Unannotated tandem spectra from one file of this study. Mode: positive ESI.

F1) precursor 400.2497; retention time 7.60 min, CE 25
Mz 154.086 Int 7084
Mz 171.113 Int 1852
Mz 172.097 Int 9999
Mz 263.160 Int 2968
Mz 269.173 Int 3647
Mz 290.694 Int 2541
Mz 306.191 Int 3073
Mz 306.693 Int 883
Mz 314.705 Int 2578
Mz 327.712 Int 4201
Mz 328.214 Int 1187
Mz 342.202 Int 1052
Mz 391.245 Int 1944
Mz 400.250 Int 5097

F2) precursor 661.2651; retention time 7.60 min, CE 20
Mz 101.071 Int 1661
Mz 182.081 Int 1226
Mz 214.086 Int 2090
Mz 295.111 Int 6581
Mz 349.151 Int 3266
Mz 350.134 Int 2051
Mz 361.118 Int 937
Mz 367.161 Int 9999
Mz 368.164 Int 868
Mz 423.170 Int 4528
Mz 480.191 Int 2978
Mz 514.197 Int 998
Mz 597.266 Int 1332
Mz 661.265 Int 6323

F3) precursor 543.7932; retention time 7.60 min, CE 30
Mz 84.045 Int 7074
Mz 84.081 Int 2815
Mz 86.097 Int 7143
Mz 101.071 Int 9999
Mz 129.066 Int 2215
Mz 129.102 Int 2553
Mz 132.102 Int 4765
Mz 197.128 Int 2507
Mz 200.103 Int 2507
Mz 240.098 Int 2441
Mz 242.150 Int 6191
Mz 243.134 Int 6225
Mz 260.161 Int 2376
Mz 354.166 Int 1913

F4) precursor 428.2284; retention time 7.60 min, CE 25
Mz 154.086 Int 281
Mz 171.113 Int 131
Mz 172.097 Int 227
Mz 197.129 Int 94
Mz 215.139 Int 290
Mz 269.173 Int 51
Mz 306.203 Int 68
Mz 334.170 Int 126
Mz 364.205 Int 248
Mz 364.707 Int 72
Mz 419.224 Int 149
Mz 428.228 Int 9999

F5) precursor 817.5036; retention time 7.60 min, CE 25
Mz 154.086 Int 4602
Mz 171.113 Int 1418
Mz 197.128 Int 849
Mz 215.139 Int 7406
Mz 306.202 Int 5742
Mz 342.202 Int 6327
Mz 359.229 Int 2279
Mz 385.245 Int 9774
Mz 433.266 Int 5058
Mz 476.308 Int 5410
Mz 512.308 Int 9999
Mz 513.311 Int 1179
Mz 603.371 Int 4196
Mz 817.503 Int 4846

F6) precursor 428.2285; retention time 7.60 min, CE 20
Mz 154.086 Int 64
Mz 171.113 Int 58
Mz 172.097 Int 102
Mz 215.139 Int 82
Mz 428.229 Int 9999

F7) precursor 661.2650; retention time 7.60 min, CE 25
Mz 101.071 Int 3161
Mz 120.081 Int 2285
Mz 182.081 Int 4345
Mz 214.086 Int 8153
Mz 276.101 Int 1511
Mz 295.111 Int 9999
Mz 349.151 Int 7016
Mz 350.134 Int 3091
Mz 359.171 Int 1687
Mz 361.118 Int 1442
Mz 367.161 Int 6708
Mz 423.170 Int 3154
Mz 480.191 Int 1744
Mz 597.266 Int 1588

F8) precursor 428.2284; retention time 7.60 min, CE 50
Mz 110.096 Int 571
Mz 118.086 Int 674
Mz 126.091 Int 502
Mz 153.102 Int 878
Mz 154.086 Int 9999
Mz 155.089 Int 710
Mz 171.113 Int 763
Mz 172.097 Int 815
Mz 196.144 Int 553
Mz 197.128 Int 1608
Mz 215.139 Int 640
Mz 227.070 Int 771
Mz 337.107 Int 580
Mz 397.176 Int 1033

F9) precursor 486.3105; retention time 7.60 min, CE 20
Mz 154.086 Int 617
Mz 171.113 Int 2314
Mz 172.097 Int 2385
Mz 189.123 Int 1000
Mz 328.720 Int 1507
Mz 329.222 Int 554
Mz 342.203 Int 609
Mz 392.253 Int 1244
Mz 413.773 Int 2208
Mz 414.275 Int 847
Mz 422.287 Int 680
Mz 477.305 Int 2282
Mz 477.806 Int 942
Mz 486.311 Int 9999

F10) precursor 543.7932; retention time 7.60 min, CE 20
Mz 84.045 Int 2051
Mz 86.097 Int 6801
Mz 101.071 Int 6742
Mz 129.102 Int 1926
Mz 132.102 Int 7402
Mz 240.098 Int 1501
Mz 242.150 Int 4924
Mz 243.134 Int 5649
Mz 260.160 Int 9999
Mz 371.193 Int 1793
Mz 371.229 Int 2915
Mz 414.216 Int 2258
Mz 478.246 Int 2680
Mz 500.271 Int 1570

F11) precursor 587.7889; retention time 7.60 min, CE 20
Mz 101.071 Int 3806
Mz 159.113 Int 2179
Mz 187.108 Int 3037
Mz 200.103 Int 5165
Mz 201.087 Int 2697
Mz 218.114 Int 9999
Mz 257.125 Int 1597
Mz 315.166 Int 2578
Mz 328.162 Int 3093
Mz 329.146 Int 2347
Mz 346.172 Int 2514
Mz 417.209 Int 3684
Mz 444.209 Int 2428
Mz 516.278 Int 1709

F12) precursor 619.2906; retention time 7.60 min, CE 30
Mz 72.081 Int 3637
Mz 84.081 Int 1016
Mz 120.081 Int 9999
Mz 129.102 Int 2961
Mz 145.097 Int 1233
Mz 173.092 Int 1632
Mz 173.129 Int 2654
Mz 176.107 Int 5195
Mz 186.124 Int 1418
Mz 201.124 Int 1445
Mz 221.129 Int 5463
Mz 231.113 Int 3523
Mz 249.124 Int 2693
Mz 330.181 Int 875

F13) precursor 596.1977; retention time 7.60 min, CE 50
Mz 193.073 Int 1215
Mz 208.096 Int 9999
Mz 209.100 Int 510
Mz 354.097 Int 668
Mz 369.120 Int 673
Mz 402.155 Int 365

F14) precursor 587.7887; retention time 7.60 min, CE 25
Mz 84.045 Int 2295
Mz 101.071 Int 8749
Mz 159.113 Int 5873
Mz 187.108 Int 4340
Mz 200.103 Int 9569
Mz 201.087 Int 5288
Mz 218.114 Int 9999
Mz 240.098 Int 2832
Mz 257.125 Int 2015
Mz 258.108 Int 2378
Mz 315.166 Int 3442
Mz 328.161 Int 3623
Mz 329.146 Int 3037
Mz 444.209 Int 2199

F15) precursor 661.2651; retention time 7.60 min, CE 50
Mz 56.050 Int 944
Mz 83.061 Int 861
Mz 84.045 Int 2500
Mz 101.071 Int 1789
Mz 120.081 Int 9999
Mz 129.066 Int 763
Mz 136.076 Int 3088
Mz 140.082 Int 942
Mz 165.055 Int 1158
Mz 165.070 Int 821
Mz 182.081 Int 1051
Mz 203.118 Int 1313
Mz 214.086 Int 5795
Mz 231.113 Int 1084

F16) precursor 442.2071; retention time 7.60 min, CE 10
Mz 266.175 Int 175
Mz 315.180 Int 90
Mz 442.207 Int 9999

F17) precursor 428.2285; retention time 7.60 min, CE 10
Mz 427.211 Int 71
Mz 427.272 Int 64
Mz 427.712 Int 105
Mz 427.772 Int 299
Mz 427.943 Int 162
Mz 428.229 Int 9999

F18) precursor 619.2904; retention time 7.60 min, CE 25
Mz 72.081 Int 3820
Mz 120.081 Int 9999
Mz 121.084 Int 776
Mz 129.102 Int 1500
Mz 173.092 Int 973
Mz 173.129 Int 2197
Mz 176.107 Int 4870
Mz 186.124 Int 1011
Mz 201.124 Int 1897
Mz 221.129 Int 8529
Mz 222.132 Int 933
Mz 231.113 Int 4968
Mz 249.124 Int 5849
Mz 330.181 Int 2307

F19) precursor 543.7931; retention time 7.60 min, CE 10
Mz 86.097 Int 157
Mz 132.102 Int 415
Mz 260.160 Int 954
Mz 371.229 Int 151
Mz 388.219 Int 188
Mz 459.257 Int 168
Mz 478.246 Int 1009
Mz 478.747 Int 509
Mz 479.247 Int 113
Mz 500.271 Int 93
Mz 534.788 Int 255
Mz 535.282 Int 481
Mz 535.781 Int 193
Mz 543.793 Int 9999

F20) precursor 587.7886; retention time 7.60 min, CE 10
Mz 218.114 Int 5532
Mz 315.166 Int 1147
Mz 328.161 Int 561
Mz 346.172 Int 3574
Mz 417.209 Int 7319
Mz 418.212 Int 1078
Mz 444.209 Int 2431
Mz 516.277 Int 3789
Mz 517.280 Int 715
Mz 531.241 Int 1175
Mz 543.265 Int 1642
Mz 543.766 Int 807
Mz 579.278 Int 737
Mz 587.788 Int 9999

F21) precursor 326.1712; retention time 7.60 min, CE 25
Mz 70.064 Int 507
Mz 80.947 Int 498
Mz 89.059 Int 651
Mz 115.049 Int 1316
Mz 116.070 Int 1686
Mz 155.117 Int 2727
Mz 183.112 Int 9999
Mz 211.107 Int 490
Mz 251.924 Int 600
Mz 258.033 Int 621
Mz 262.877 Int 992
Mz 280.888 Int 782
Mz 280.905 Int 665
Mz 326.171 Int 1096

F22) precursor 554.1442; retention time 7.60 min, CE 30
Mz 84.081 Int 358
Mz 110.071 Int 762
Mz 121.089 Int 485
Mz 152.071 Int 1047
Mz 165.066 Int 1791
Mz 167.094 Int 2534
Mz 184.097 Int 3237
Mz 195.022 Int 1893
Mz 196.043 Int 778
Mz 214.053 Int 9999
Mz 215.057 Int 581
Mz 341.098 Int 546

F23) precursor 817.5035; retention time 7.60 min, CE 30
Mz 154.086 Int 9999
Mz 171.113 Int 2038
Mz 172.097 Int 1592
Mz 197.128 Int 1783
Mz 214.155 Int 888
Mz 215.139 Int 7470
Mz 306.202 Int 2575
Mz 342.202 Int 4577
Mz 359.229 Int 2522
Mz 385.244 Int 4296
Mz 433.266 Int 1420
Mz 476.308 Int 1634
Mz 512.308 Int 4035
Mz 603.372 Int 1322

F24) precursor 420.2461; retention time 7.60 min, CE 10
Mz 419.223 Int 166
Mz 419.725 Int 283
Mz 419.933 Int 397
Mz 420.246 Int 9999

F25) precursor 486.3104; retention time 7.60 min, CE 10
Mz 342.275 Int 154
Mz 371.265 Int 52
Mz 486.311 Int 9999

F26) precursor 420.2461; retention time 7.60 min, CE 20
Mz 154.086 Int 392
Mz 172.097 Int 363
Mz 197.128 Int 196
Mz 215.139 Int 1730
Mz 216.143 Int 152
Mz 306.203 Int 388
Mz 326.188 Int 335
Mz 328.184 Int 172
Mz 342.202 Int 437
Mz 347.709 Int 174
Mz 385.244 Int 190
Mz 389.720 Int 167
Mz 411.241 Int 426
Mz 420.246 Int 9999

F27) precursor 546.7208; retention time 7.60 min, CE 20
Mz 72.078 Int 1045
Mz 102.053 Int 622
Mz 106.048 Int 1488
Mz 217.080 Int 2494
Mz 235.091 Int 1750
Mz 440.213 Int 1191
Mz 480.201 Int 1567
Mz 480.703 Int 748
Mz 485.193 Int 597
Mz 494.199 Int 4531
Mz 494.700 Int 1915
Mz 537.714 Int 1867
Mz 538.216 Int 781
Mz 546.720 Int 9999

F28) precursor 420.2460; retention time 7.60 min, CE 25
Mz 154.086 Int 4443
Mz 171.113 Int 822
Mz 172.097 Int 2333
Mz 197.128 Int 1865
Mz 215.139 Int 8495
Mz 216.143 Int 761
Mz 306.203 Int 1750
Mz 326.188 Int 2181
Mz 328.184 Int 753
Mz 342.202 Int 1877
Mz 347.709 Int 1276
Mz 385.245 Int 795
Mz 411.241 Int 1290
Mz 420.246 Int 9999

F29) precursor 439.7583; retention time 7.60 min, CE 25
Mz 70.063 Int 1071
Mz 80.946 Int 360
Mz 129.101 Int 2099
Mz 173.091 Int 8129
Mz 174.094 Int 465
Mz 200.138 Int 301
Mz 226.154 Int 2629
Mz 368.192 Int 796
Mz 398.239 Int 1485
Mz 402.242 Int 768
Mz 402.744 Int 362
Mz 411.811 Int 648
Mz 417.016 Int 315
Mz 439.758 Int 9999

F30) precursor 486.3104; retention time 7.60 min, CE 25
Mz 102.091 Int 2729
Mz 154.086 Int 3659
Mz 171.113 Int 9999
Mz 172.097 Int 9496
Mz 189.124 Int 1992
Mz 328.720 Int 7826
Mz 329.222 Int 2619
Mz 342.203 Int 1540
Mz 392.252 Int 3574
Mz 413.773 Int 7548
Mz 414.275 Int 2644
Mz 422.287 Int 1977
Mz 477.305 Int 2724
Mz 486.310 Int 5805

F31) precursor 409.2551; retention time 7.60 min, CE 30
Mz 154.086 Int 9999
Mz 171.113 Int 3296
Mz 172.097 Int 5683
Mz 189.124 Int 985
Mz 197.128 Int 2308
Mz 214.155 Int 970
Mz 215.139 Int 5493
Mz 221.139 Int 1004
Mz 243.162 Int 1824
Mz 306.191 Int 2048
Mz 315.197 Int 1671
Mz 336.718 Int 2529
Mz 342.202 Int 2510
Mz 367.234 Int 1312

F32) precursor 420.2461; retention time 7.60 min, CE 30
Mz 154.086 Int 9999
Mz 155.089 Int 673
Mz 171.113 Int 1066
Mz 172.097 Int 3091
Mz 197.128 Int 3527
Mz 215.139 Int 8110
Mz 216.143 Int 716
Mz 306.203 Int 1438
Mz 326.188 Int 2224
Mz 328.184 Int 917
Mz 342.202 Int 1589
Mz 347.709 Int 1341
Mz 385.244 Int 626
Mz 420.246 Int 1277

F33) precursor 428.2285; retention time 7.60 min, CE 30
Mz 154.086 Int 1644
Mz 171.113 Int 370
Mz 172.097 Int 638
Mz 197.128 Int 591
Mz 215.139 Int 1183
Mz 279.152 Int 226
Mz 306.202 Int 268
Mz 334.170 Int 904
Mz 334.672 Int 214
Mz 342.684 Int 215
Mz 364.205 Int 1091
Mz 364.706 Int 315
Mz 419.223 Int 381
Mz 428.228 Int 9999

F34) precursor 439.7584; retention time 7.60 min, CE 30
Mz 70.063 Int 3139
Mz 80.946 Int 557
Mz 84.079 Int 709
Mz 129.101 Int 5327
Mz 173.091 Int 9999
Mz 174.094 Int 704
Mz 200.138 Int 676
Mz 226.154 Int 4301
Mz 339.239 Int 391
Mz 368.193 Int 1020
Mz 398.239 Int 960
Mz 402.242 Int 549
Mz 417.017 Int 390
Mz 439.758 Int 1784

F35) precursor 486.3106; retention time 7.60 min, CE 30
Mz 102.091 Int 4087
Mz 154.086 Int 7607
Mz 171.113 Int 8319
Mz 172.097 Int 9999
Mz 189.123 Int 1546
Mz 197.128 Int 1042
Mz 215.139 Int 887
Mz 256.184 Int 1133
Mz 319.715 Int 1332
Mz 328.720 Int 7826
Mz 329.222 Int 2123
Mz 342.202 Int 1980
Mz 413.774 Int 5541
Mz 414.275 Int 2109

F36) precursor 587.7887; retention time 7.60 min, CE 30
Mz 72.081 Int 2920
Mz 84.045 Int 3598
Mz 101.071 Int 9999
Mz 159.113 Int 6865
Mz 187.108 Int 3427
Mz 200.103 Int 9442
Mz 201.087 Int 5737
Mz 218.114 Int 5654
Mz 240.098 Int 3235
Mz 258.109 Int 2452
Mz 315.167 Int 2824
Mz 328.161 Int 2641
Mz 329.146 Int 1988
Mz 444.209 Int 1645

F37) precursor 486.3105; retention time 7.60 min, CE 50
Mz 58.065 Int 772
Mz 102.091 Int 3230
Mz 110.096 Int 330
Mz 153.102 Int 922
Mz 154.086 Int 9999
Mz 155.090 Int 691
Mz 171.113 Int 1711
Mz 172.097 Int 2722
Mz 196.144 Int 1063
Mz 197.128 Int 1821
Mz 214.155 Int 310
Mz 256.183 Int 416
Mz 342.202 Int 426

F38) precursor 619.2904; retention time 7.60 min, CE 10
Mz 120.081 Int 250
Mz 221.129 Int 688
Mz 249.124 Int 2020
Mz 250.126 Int 183
Mz 330.181 Int 875
Mz 331.184 Int 207
Mz 348.192 Int 82
Mz 449.240 Int 184
Mz 594.279 Int 265
Mz 594.613 Int 258
Mz 613.285 Int 349
Mz 613.618 Int 501
Mz 613.952 Int 281
Mz 619.290 Int 9999

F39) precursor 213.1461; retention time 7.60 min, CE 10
Mz 83.021 Int 638
Mz 125.986 Int 908
Mz 131.929 Int 661
Mz 143.996 Int 1891
Mz 149.940 Int 2095
Mz 162.007 Int 287
Mz 167.012 Int 263
Mz 167.951 Int 216
Mz 172.956 Int 3012
Mz 172.977 Int 1202
Mz 173.000 Int 690
Mz 190.987 Int 511
Mz 195.122 Int 1241
Mz 213.146 Int 9999

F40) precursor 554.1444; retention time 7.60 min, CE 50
Mz 84.081 Int 1055
Mz 110.071 Int 2885
Mz 121.089 Int 3862
Mz 138.091 Int 1345
Mz 152.071 Int 9999
Mz 153.074 Int 424
Mz 165.066 Int 4504
Mz 166.086 Int 1666
Mz 167.094 Int 1396
Mz 184.097 Int 2881
Mz 195.022 Int 4201
Mz 196.043 Int 8090
Mz 197.051 Int 1196
Mz 214.053 Int 5742

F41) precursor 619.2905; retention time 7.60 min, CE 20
Mz 72.081 Int 2622
Mz 120.081 Int 7870
Mz 129.102 Int 526
Mz 173.128 Int 1239
Mz 176.107 Int 3215
Mz 201.124 Int 1481
Mz 221.129 Int 9496
Mz 222.132 Int 955
Mz 231.113 Int 4748
Mz 249.124 Int 9999
Mz 250.127 Int 1154
Mz 330.181 Int 4670
Mz 331.184 Int 889
Mz 449.239 Int 612

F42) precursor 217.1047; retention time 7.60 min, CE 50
Mz 55.054 Int 1499
Mz 55.935 Int 1632
Mz 56.965 Int 9999
Mz 67.054 Int 1064
Mz 70.065 Int 4599
Mz 71.049 Int 1771
Mz 72.081 Int 1050
Mz 84.081 Int 1799
Mz 84.960 Int 4384
Mz 91.054 Int 2807
Mz 92.900 Int 1589
Mz 102.970 Int 1252
Mz 126.091 Int 2571
Mz 182.926 Int 1077

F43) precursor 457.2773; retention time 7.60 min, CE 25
Mz 60.044 Int 336
Mz 84.960 Int 208
Mz 343.797 Int 211
Mz 346.776 Int 220
Mz 369.801 Int 282
Mz 387.766 Int 663
Mz 387.812 Int 395
Mz 390.781 Int 308
Mz 392.763 Int 282
Mz 405.776 Int 563
Mz 410.731 Int 209
Mz 416.782 Int 363
Mz 434.755 Int 392
Mz 457.277 Int 9999

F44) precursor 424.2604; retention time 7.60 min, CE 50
Mz 70.065 Int 870
Mz 82.065 Int 633
Mz 110.060 Int 496
Mz 110.071 Int 500
Mz 126.091 Int 634
Mz 153.102 Int 1048
Mz 154.086 Int 9999
Mz 155.089 Int 798
Mz 166.107 Int 817
Mz 171.113 Int 1175
Mz 172.097 Int 1327
Mz 184.120 Int 650
Mz 196.144 Int 1319
Mz 197.128 Int 1391

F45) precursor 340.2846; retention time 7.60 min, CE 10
Mz 276.954 Int 62
Mz 340.284 Int 9999

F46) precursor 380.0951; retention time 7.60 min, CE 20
Mz 80.947 Int 325
Mz 135.002 Int 353
Mz 204.062 Int 6191
Mz 205.066 Int 304
Mz 218.042 Int 2583
Mz 233.164 Int 275
Mz 295.096 Int 457
Mz 316.991 Int 371
Mz 320.980 Int 222
Mz 338.970 Int 468
Mz 339.086 Int 1204
Mz 339.220 Int 252
Mz 357.096 Int 424
Mz 380.095 Int 9999

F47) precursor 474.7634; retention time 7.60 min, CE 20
Mz 70.027 Int 491
Mz 87.054 Int 344
Mz 336.166 Int 314
Mz 371.685 Int 279
Mz 446.252 Int 316
Mz 446.503 Int 299
Mz 466.004 Int 301
Mz 466.254 Int 389
Mz 466.504 Int 251
Mz 470.507 Int 1883
Mz 470.758 Int 1802
Mz 471.008 Int 977
Mz 471.259 Int 364
Mz 474.763 Int 9999

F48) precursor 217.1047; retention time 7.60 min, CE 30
Mz 56.965 Int 219
Mz 70.065 Int 85
Mz 72.081 Int 119
Mz 84.081 Int 110
Mz 84.960 Int 212
Mz 91.054 Int 102
Mz 114.971 Int 501
Mz 126.091 Int 195
Mz 149.012 Int 135
Mz 176.972 Int 138
Mz 194.943 Int 136
Mz 198.113 Int 238
Mz 200.128 Int 240
Mz 217.105 Int 9999

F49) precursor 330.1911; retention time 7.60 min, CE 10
Mz 239.236 Int 58
Mz 253.107 Int 54
Mz 265.903 Int 120
Mz 313.274 Int 162
Mz 330.191 Int 9999

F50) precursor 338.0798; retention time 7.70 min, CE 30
Mz 162.055 Int 543
Mz 227.011 Int 1125
Mz 245.022 Int 729
Mz 253.063 Int 5732
Mz 254.066 Int 343
Mz 269.058 Int 2086
Mz 271.074 Int 9999
Mz 272.077 Int 638
Mz 287.069 Int 1236
Mz 297.053 Int 2683
Mz 315.064 Int 3791
Mz 315.886 Int 689

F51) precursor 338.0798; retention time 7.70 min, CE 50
Mz 56.965 Int 1570
Mz 84.960 Int 1340
Mz 134.096 Int 2290
Mz 172.005 Int 1948
Mz 209.001 Int 1774
Mz 211.016 Int 1504
Mz 227.011 Int 9999
Mz 239.048 Int 3144
Mz 245.022 Int 8783
Mz 253.063 Int 1980
Mz 267.043 Int 2812
Mz 269.058 Int 2622
Mz 271.074 Int 3759
Mz 287.069 Int 1637

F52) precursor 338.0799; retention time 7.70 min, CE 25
Mz 135.003 Int 308
Mz 162.055 Int 1036
Mz 253.063 Int 4167
Mz 269.058 Int 1278
Mz 271.074 Int 8188
Mz 272.077 Int 513
Mz 287.069 Int 859
Mz 297.053 Int 6337
Mz 298.056 Int 426
Mz 315.064 Int 9999
Mz 315.885 Int 890
Mz 316.066 Int 751

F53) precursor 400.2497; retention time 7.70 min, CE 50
Mz 82.065 Int 432
Mz 110.060 Int 423
Mz 110.096 Int 470
Mz 118.086 Int 474
Mz 126.091 Int 456
Mz 153.102 Int 1257
Mz 154.086 Int 9999
Mz 155.090 Int 770
Mz 171.113 Int 932
Mz 172.097 Int 1597
Mz 184.121 Int 556
Mz 196.144 Int 1288
Mz 197.128 Int 1538
Mz 214.155 Int 367

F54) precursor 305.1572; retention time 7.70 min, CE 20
Mz 90.976 Int 138
Mz 158.996 Int 110
Mz 177.007 Int 97
Mz 205.002 Int 131
Mz 210.950 Int 133
Mz 228.961 Int 81
Mz 240.910 Int 177
Mz 253.880 Int 269
Mz 258.879 Int 121
Mz 265.023 Int 269
Mz 276.897 Int 78
Mz 282.972 Int 95
Mz 283.035 Int 93
Mz 305.157 Int 9999

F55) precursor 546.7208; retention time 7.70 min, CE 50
Mz 60.043 Int 1866
Mz 70.064 Int 5429
Mz 72.080 Int 9999
Mz 84.043 Int 5566
Mz 84.080 Int 5063
Mz 102.054 Int 3330
Mz 106.049 Int 5468
Mz 129.101 Int 9091
Mz 153.101 Int 1103
Mz 154.085 Int 4797
Mz 195.112 Int 1304
Mz 217.081 Int 2473
Mz 422.203 Int 1420
Mz 440.213 Int 2693

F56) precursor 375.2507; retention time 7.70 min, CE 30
Mz 70.064 Int 372
Mz 72.079 Int 272
Mz 80.946 Int 390
Mz 90.975 Int 185
Mz 226.893 Int 178
Mz 232.928 Int 306
Mz 249.109 Int 220
Mz 250.938 Int 193
Mz 254.888 Int 198
Mz 264.872 Int 229
Mz 282.883 Int 190
Mz 333.851 Int 250
Mz 335.167 Int 361
Mz 375.250 Int 9999

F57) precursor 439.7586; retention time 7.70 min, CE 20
Mz 70.064 Int 120
Mz 129.101 Int 280
Mz 154.086 Int 64
Mz 172.097 Int 113
Mz 173.091 Int 2130
Mz 174.094 Int 145
Mz 226.154 Int 416
Mz 227.113 Int 183
Mz 368.191 Int 212
Mz 398.239 Int 471
Mz 402.242 Int 235
Mz 421.182 Int 120
Mz 439.758 Int 9999

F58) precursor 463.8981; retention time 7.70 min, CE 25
Mz 70.065 Int 6469
Mz 86.097 Int 9999
Mz 87.100 Int 503
Mz 125.108 Int 738
Mz 149.023 Int 792
Mz 155.118 Int 823
Mz 173.129 Int 5849
Mz 174.132 Int 446
Mz 183.149 Int 3166
Mz 201.124 Int 4443
Mz 211.144 Int 1158
Mz 246.156 Int 879
Mz 397.193 Int 979
Mz 458.218 Int 740

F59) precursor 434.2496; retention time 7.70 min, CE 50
Mz 82.065 Int 480
Mz 110.060 Int 555
Mz 110.096 Int 543
Mz 126.091 Int 603
Mz 144.102 Int 597
Mz 153.102 Int 806
Mz 154.086 Int 9999
Mz 155.089 Int 510
Mz 171.113 Int 1075
Mz 172.097 Int 998
Mz 196.144 Int 305
Mz 197.128 Int 562
Mz 246.133 Int 303

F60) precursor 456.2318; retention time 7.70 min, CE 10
Mz 456.232 Int 9999

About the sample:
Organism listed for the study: Homo sapiens
Data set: Recurrent unidentified spectra of human plasma (consensus spectra)
